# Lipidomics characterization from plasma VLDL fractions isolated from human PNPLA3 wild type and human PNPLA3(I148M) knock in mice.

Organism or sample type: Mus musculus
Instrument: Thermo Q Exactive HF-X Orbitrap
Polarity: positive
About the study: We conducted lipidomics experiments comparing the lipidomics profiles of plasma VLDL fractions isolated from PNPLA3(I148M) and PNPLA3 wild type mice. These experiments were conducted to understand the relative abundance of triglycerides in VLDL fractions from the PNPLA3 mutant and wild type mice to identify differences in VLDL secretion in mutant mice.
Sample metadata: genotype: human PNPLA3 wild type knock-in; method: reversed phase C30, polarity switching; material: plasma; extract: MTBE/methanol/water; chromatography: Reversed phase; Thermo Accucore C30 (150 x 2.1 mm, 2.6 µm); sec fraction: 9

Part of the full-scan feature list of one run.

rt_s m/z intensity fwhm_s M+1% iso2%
1265 740.7019 1.7e5 9 - -
1266 483.2719 1.9e5 8 - -
1266 425.2869 1.7e5 7 - -
1266 248.1240 1.6e5 14 - -
1267 265.1265 1.6e5 7 - -
1268 690.6963 2.5e5 25 - -
1268 255.2178 2.1e5 11 - -
1268 265.2386 2.0e5 11 - -
1268 323.1453 1.9e5 16 - -
1268 231.1591 3.2e5 197 - -
1268 259.1400 3.1e5 190 - -
1268 255.1449 2.4e5 11 - -
1268 340.3321 2.0e5 21 - -
1268 205.0748 2.0e5 10 - -
1269 243.1452 4.3e5 8 - -
1269 717.7238 4.2e5 22 - -
1269 248.1352 3.9e5 53 - -
1269 281.1220 3.7e5 41 - -
1269 213.0867 3.0e5 69 - -
1270 673.6966 4.1e5 9 - -
1270 277.1405 3.8e5 61 - -
1270 231.1350 3.3e5 36 - -
1270 968.8841 3.0e5 13 - -
1270 235.1301 2.7e5 479 - -
1270 232.1545 2.5e5 208 - -
1270 289.1620 2.5e5 161 - -
1270 301.4890 2.4e5 9 - -
1271 254.1243 4.0e5 29 - -
1271 354.3364 3.1e5 8 - -
1271 510.4044 3.0e5 17 - -
1271 215.1753 2.8e5 36 - -
1271 257.1606 2.7e5 28 - -
1271 307.2488 2.6e5 54 - -
1271 210.0983 1.8e5 9 - -
1272 364.3420 3.9e5 151 - -
1272 276.1191 3.8e5 50 - -
1272 363.3100 3.6e5 8 - -
1272 703.6889 3.5e5 35 - -
1272 280.0966 3.3e5 25 - -
1273 679.6355 3.9e5 14 - -
1273 752.5210 3.8e5 65 - -
1273 338.2173 3.5e5 22 - -
1273 212.1941 3.4e5 14 - -
1273 269.1605 3.0e5 23 - -
1273 571.4604 2.4e5 13 - -
1273 694.6894 2.2e5 17 - -
1274 279.1814 2.5e5 19 - -
1274 246.1202 2.1e5 21 - -
1274 211.1802 3.9e5 13 - -
1274 201.1598 3.8e5 254 - -
1275 339.0512 4.2e5 17 - -
1275 279.0933 3.7e5 125 - -
1276 542.4276 1.9e5 6 - -
1277 344.2279 3.8e5 49 - -
1277 686.6566 3.5e5 14 - -
1277 993.7837 3.3e5 5 - -
1277 230.1239 3.2e5 20 - -
1277 227.1866 2.2e5 65 - -
1278 752.5215 3.8e5 64 - -
1278 661.6622 3.2e5 18 - -
1278 212.1881 3.1e5 10 - -
1278 289.1620 2.7e5 20 - -
1278 676.6614 2.5e5 26 - -
1279 931.7717 4.2e5 7 - -
1279 265.1657 3.1e5 22 - -
1279 240.1705 1.8e5 8 - -
1279 225.2072 1.5e5 9 - -
1280 319.1725 4.3e5 300 - -
1280 998.8580 2.5e5 4 - -
1280 564.5364 2.0e5 14 - -
1280 469.3934 2.0e5 26 - -
1280 212.1588 1.7e5 4 - -
1281 430.3643 2.4e5 177 - -
1281 633.6311 1.7e5 10 - -
1282 323.1453 1.9e5 16 - -
1282 263.1491 1.7e5 16 - -
1282 278.1600 1.5e5 14 - -
1283 248.1242 2.0e5 40 - -
1284 867.7425 3.3e5 5 - -
1284 976.8333 3.3e5 7 87 -
1284 369.3511 2.8e5 5 - -
1284 308.2431 2.0e5 21 - -
1284 912.8021 1.9e5 4 - -
1284 420.3318 1.8e5 7 - -
1284 937.0053 1.8e5 12 - -
1284 331.2092 1.6e5 16 - -
1284 265.1269 1.5e5 5 - -
1285 279.1814 2.7e5 86 - -
1285 313.1167 2.2e5 14 - -
1285 483.2720 2.1e5 14 - -
1285 933.8250 2.1e5 4 - -
1285 743.6779 2.1e5 16 - -
1285 235.1301 2.1e5 17 - -
1285 204.1595 1.9e5 20 - -
1285 204.1240 1.6e5 10 - -
1285 341.1568 1.5e5 7 - -
1285 214.0896 1.5e5 13 - -
1285 252.1810 1.4e5 6 - -
1286 814.7148 1.8e5 13 - -
1286 307.2489 1.7e5 15 - -
1286 311.2557 1.7e5 15 - -
1286 205.0748 1.6e5 11 - -
1287 437.1936 2.5e5 16 - -
1287 210.0850 1.7e5 15 - -
1288 341.2662 3.1e5 88 - -
1288 658.5106 2.8e5 91 - -
1288 659.6039 2.5e5 15 - -
1288 327.1778 1.9e5 10 - -
1288 283.1873 1.7e5 14 - -
1288 929.8275 1.6e5 4 - -
1288 610.5959 1.5e5 11 - -
1288 722.7215 1.5e5 4 - -
1288 674.7006 1.4e5 5 - -
1289 761.6716 2.8e5 23 - -
1289 799.6514 2.3e5 6 - -
1289 295.1877 2.1e5 20 - -
1289 542.4267 1.7e5 7 - -
1289 301.1262 1.5e5 9 - -
1289 415.3030 2.3e5 86 - -
1289 744.6743 2.2e5 12 - -
1289 325.2598 1.5e5 5 - -
1289 275.1466 1.5e5 9 - -
1289 262.0504 1.5e5 5 - -
1289 248.1120 1.4e5 11 - -
1290 810.7549 3.8e5 7 58 -
1290 213.1097 3.6e5 86 - -
1290 893.7574 3.2e5 7 81 -
1290 680.5787 3.1e5 87 - -
1290 406.2931 2.3e5 17 - -
1290 409.1984 2.2e5 13 - -
1290 705.5900 2.1e5 15 - -
1290 751.6329 2.0e5 72 - -
1290 621.6000 1.8e5 13 - -
1290 265.1267 1.6e5 4 - -
1290 263.1866 1.5e5 5 - -
1290 453.3253 1.4e5 11 - -
1291 685.4360 3.6e5 19 - -
1291 337.2343 1.8e5 18 - -
1291 341.1116 1.6e5 14 - -
1291 266.1966 1.5e5 6 - -
1291 354.2850 1.3e5 9 - -
1292 689.6932 4.2e5 74 - -
1292 344.1761 3.5e5 87 - -
1292 739.5736 3.4e5 83 - -
1292 340.3322 1.8e5 18 - -
1292 231.1200 1.7e5 9 - -
1293 726.6116 2.3e5 19 - -
1293 954.8389 2.3e5 5 - -
1293 257.1361 1.8e5 16 - -
1293 518.2601 1.7e5 11 - -
1293 364.3053 1.5e5 5 - -
1293 279.1575 1.4e5 8 - -
1294 556.4425 2.8e5 243 - -
1294 686.4400 2.1e5 14 - -
1294 1098.0912 1.9e5 9 - -
1294 677.6630 1.6e5 9 - -
1295 444.3238 1.9e5 12 - -
1295 408.3324 1.7e5 18 - -
1296 719.6503 2.0e5 14 - -
1296 261.1961 1.8e5 16 - -
1296 320.2557 1.8e5 16 - -
1296 297.1671 1.6e5 10 - -
1297 224.9089 2.9e5 7 - -
1297 931.7740 2.7e5 4 - -
1297 923.7467 2.7e5 10 - -
1297 225.7059 2.5e5 9 - -
1297 329.1933 2.2e5 21 - -
1297 309.2033 2.2e5 22 - -
1297 225.6993 3.7e5 7 - -
1297 202.1380 3.1e5 26 - -
1297 438.2277 3.0e5 238 - -
1297 540.4477 2.9e5 85 - -
1297 313.1618 2.5e5 118 - -
1297 993.0682 2.5e5 5 - -
1297 225.9502 2.4e5 4 - -
1297 587.5879 2.3e5 39 - -
1297 232.1545 2.3e5 62 - -
1297 475.3934 2.2e5 74 - -
1297 212.1587 2.1e5 19 - -
1298 918.8449 4.1e5 4 - -
1298 443.3344 2.6e5 85 - -
1298 288.1302 2.4e5 10 - -
1298 565.5375 2.2e5 18 - -
1298 313.9962 2.2e5 26 - -
1298 257.1607 2.2e5 77 - -
1298 295.2491 2.0e5 34 - -
1298 420.3320 1.9e5 10 - -
1298 704.6911 1.5e5 10 - -
1298 264.1809 1.4e5 15 - -
1299 995.8018 3.4e5 5 - -
1299 690.6959 2.9e5 50 - -
1299 259.1401 2.8e5 88 - -
1299 989.8627 2.8e5 82 - -
1299 859.7622 2.8e5 80 67 -
1299 295.2127 2.6e5 42 - -
1299 213.1710 2.6e5 10 - -
1299 248.1869 2.5e5 133 - -
1299 286.2375 2.5e5 22 - -
1299 345.1884 2.1e5 25 - -
1299 600.4687 2.1e5 26 - -
1299 266.1475 2.1e5 83 - -
1299 278.2690 2.0e5 15 - -
1299 204.1240 2.0e5 11 - -
1299 249.1560 1.9e5 70 - -
1300 281.1221 3.7e5 245 - -
1300 224.9055 3.6e5 11 - -
1300 999.8703 3.5e5 5 - -
1300 307.2490 3.0e5 7 - -
1300 917.8309 2.7e5 4 - -
1300 646.6694 2.6e5 67 - -
1300 217.1200 2.6e5 15 - -
1300 283.2127 2.5e5 27 - -
1300 542.4267 2.4e5 145 - -
1300 577.5685 2.3e5 79 - -
1300 212.6921 2.2e5 4 - -
1300 669.6290 2.0e5 11 - -
1300 213.0868 2.0e5 31 - -
1300 522.5082 2.0e5 18 - -
1300 494.4766 1.9e5 4 - -
1300 261.0658 1.7e5 31 - -
1300 321.2642 1.7e5 8 - -
1300 279.1441 1.4e5 16 - -
1301 745.7555 3.5e5 96 - -
1301 272.9696 3.4e5 15 - -
1301 241.2022 2.3e5 69 - -
1301 289.1622 2.2e5 64 - -
1301 265.2386 2.0e5 103 - -
1301 278.1601 2.0e5 10 - -
1301 255.1450 2.0e5 48 - -
1301 584.4735 1.9e5 4 - -
1301 263.1864 1.8e5 10 - -
1301 252.1449 1.6e5 15 - -
1302 365.1360 2.7e5 69 - -
1302 230.1241 2.2e5 41 - -
1302 204.1595 1.9e5 25 - -
1302 271.1763 1.6e5 12 - -
1302 207.1493 1.5e5 7 - -
1303 244.1405 2.1e5 26 - -
1303 332.1489 2.0e5 24 - -
1303 518.2602 1.5e5 19 - -
1303 895.8080 2.7e5 4 - -
1303 287.1466 2.6e5 81 - -
1303 214.0897 2.2e5 17 - -
1304 714.6187 3.4e5 5 - -
1304 829.7263 3.4e5 4 - -
1304 740.7028 2.2e5 40 - -
1304 235.1302 1.8e5 14 - -
1304 739.7040 1.6e5 7 - -
1304 496.3848 1.6e5 11 - -
1305 954.8482 3.7e5 8 90 -
1305 437.1935 2.5e5 61 - -
1305 408.3322 1.8e5 7 - -
1306 301.1263 1.5e5 7 - -
1307 320.2558 1.9e5 36 - -
1307 255.2178 1.6e5 20 - -
1307 547.2891 1.3e5 7 - -
1307 283.1873 1.3e5 4 - -
1308 759.7521 1.6e5 10 - -
1308 286.2375 1.6e5 11 - -
1309 719.6504 2.1e5 14 - -
1310 659.6038 2.3e5 61 - -
1311 212.1493 2.9e5 91 - -
1311 266.1965 2.1e5 25 - -
1311 329.1936 1.8e5 19 - -
1311 338.2174 2.1e5 27 - -
1311 356.2852 1.6e5 14 - -
1311 311.1827 1.6e5 9 - -
1311 440.3137 1.3e5 9 - -
1311 242.1248 1.2e5 6 - -
1311 240.1079 1.2e5 8 - -
1312 717.7246 3.8e5 77 - -
1312 770.6901 3.0e5 85 - -
1312 283.2244 2.9e5 88 - -
1312 633.6310 1.8e5 12 - -
1312 1022.1026 1.7e5 11 - -
1312 686.4396 1.6e5 9 - -
1313 210.0851 1.6e5 11 - -
1313 453.3980 1.6e5 10 - -
1313 291.2538 1.6e5 23 - -
1313 309.2035 1.5e5 5 - -
1313 615.6194 1.4e5 11 - -
1314 240.1452 1.6e5 19 - -
1314 258.1563 1.4e5 8 - -
1314 385.2927 1.4e5 9 - -
1314 222.1349 1.3e5 11 - -
1315 944.8653 2.5e5 4 - -
1315 582.5646 2.0e5 18 - -
1315 750.7533 1.9e5 17 - -
1315 730.6592 1.7e5 10 - -
1315 674.7010 1.5e5 4 - -
1315 293.1969 1.1e5 4 - -
1316 277.2021 1.7e5 10 - -
1316 337.2343 1.7e5 18 - -
1316 419.3153 1.6e5 6 - -
1317 299.1097 4.1e5 88 - -
1317 309.1305 2.3e5 128 - -
1317 787.6891 2.1e5 13 - -
1317 345.1884 2.0e5 5 - -
1317 537.5059 1.8e5 22 - -
1317 509.4749 1.6e5 5 - -
1317 301.1264 1.3e5 7 - -
1318 443.1830 3.7e5 84 - -
1318 295.1878 2.2e5 62 - -
1318 226.1298 2.2e5 61 - -
1318 378.3213 2.0e5 6 - -
1318 343.2241 1.7e5 36 - -
1318 297.1673 1.6e5 9 - -
1318 278.1602 1.5e5 11 - -
1318 407.3348 1.4e5 11 - -
1319 838.7861 2.8e5 6 74 -
1319 690.6188 2.6e5 4 - -
1319 373.1832 1.8e5 21 - -
1319 494.4769 1.8e5 15 - -
1319 381.3406 1.6e5 9 - -
1319 248.1121 1.4e5 10 - -
1319 408.3324 1.9e5 52 - -
1319 267.1567 1.7e5 31 - -
1319 469.3933 1.7e5 43 - -
1319 571.4615 1.7e5 19 - -
1319 270.1425 1.7e5 8 - -
1319 496.3850 1.6e5 9 - -
1319 240.1531 1.3e5 5 - -
1320 935.8049 2.1e5 8 - -
1320 321.2643 2.1e5 43 - -
1320 885.9098 1.3e5 10 - -
1321 211.0965 1.9e5 57 - -
1321 354.2851 1.6e5 10 - -
1321 295.2492 1.5e5 11 - -
1321 955.8536 1.5e5 3 - -
1322 769.6928 1.9e5 22 - -
1322 210.0986 1.4e5 5 - -
1323 420.3319 1.6e5 8 - -
1323 466.3764 1.6e5 13 - -
1324 409.1983 2.4e5 60 - -
1324 263.0815 1.6e5 8 - -
1324 222.1714 1.4e5 6 - -
1325 975.8711 4.2e5 5 71 -
1325 806.8150 1.9e5 11 - -
1325 676.6613 1.8e5 8 - -
1325 341.1569 1.8e5 10 - -
1325 272.1856 1.6e5 21 - -
1325 876.7595 1.5e5 8 - -
1325 331.2091 1.5e5 28 - -
1325 733.7254 1.5e5 4 - -
1325 327.1778 1.2e5 5 - -
1325 506.5131 1.2e5 6 - -
1326 928.8341 3.0e5 4 - -
1326 744.6751 2.2e5 47 - -
1326 771.6728 2.1e5 10 - -
1326 281.1600 1.8e5 19 - -
1326 251.1255 1.6e5 16 - -
1326 283.1874 1.5e5 13 - -
1326 986.8901 3.0e5 88 - -
1326 311.2560 2.0e5 32 - -
1326 365.1922 1.9e5 26 - -
1326 243.1566 1.8e5 13 - -
1327 340.3322 2.0e5 35 - -
1327 311.1446 1.8e5 19 - -
1327 210.0850 1.8e5 7 - -
1327 214.0897 1.7e5 14 - -
1327 547.2891 1.5e5 8 - -
1328 266.1728 3.0e5 67 - -
1328 949.8547 2.5e5 4 86 -
1328 841.8855 1.5e5 6 - -
1329 718.7270 2.8e5 66 - -
1329 633.6311 1.9e5 7 - -
1329 248.1242 1.9e5 27 - -
1329 419.3152 1.8e5 18 - -
1329 880.9425 1.5e5 6 - -
1330 378.3215 1.8e5 11 - -
1330 592.5681 1.6e5 11 - -
1330 392.2883 1.6e5 16 - -
1330 453.3251 1.5e5 4 - -
1330 407.3344 1.5e5 11 - -
1331 564.5368 2.1e5 25 - -
1331 278.2689 1.9e5 47 - -
1331 990.8657 1.5e5 15 - -
1331 774.7897 1.5e5 19 - -
1332 729.6583 4.0e5 294 - -
1332 207.0852 2.9e5 233 - -
1332 743.6781 2.7e5 61 - -
1333 719.6504 2.1e5 24 - -
1333 313.9963 2.1e5 34 - -
1333 263.0815 2.0e5 34 - -
1333 356.2854 1.7e5 7 - -
1333 231.1200 1.7e5 18 - -
1333 329.1570 1.5e5 17 - -
1334 308.2432 2.2e5 62 - -
1334 829.8485 2.1e5 65 - -
1334 705.5907 1.8e5 11 - -
1334 802.8211 1.7e5 17 - -
1334 327.1778 1.4e5 9 - -
1334 695.6933 1.4e5 6 - -
1334 409.3121 3.9e5 66 - -
1334 615.6194 1.8e5 26 - -
1334 283.1872 1.8e5 8 - -
1334 301.1623 1.6e5 32 - -
1334 354.2851 1.6e5 11 - -
1335 272.1548 3.4e5 88 - -
1335 787.6888 2.3e5 18 - -
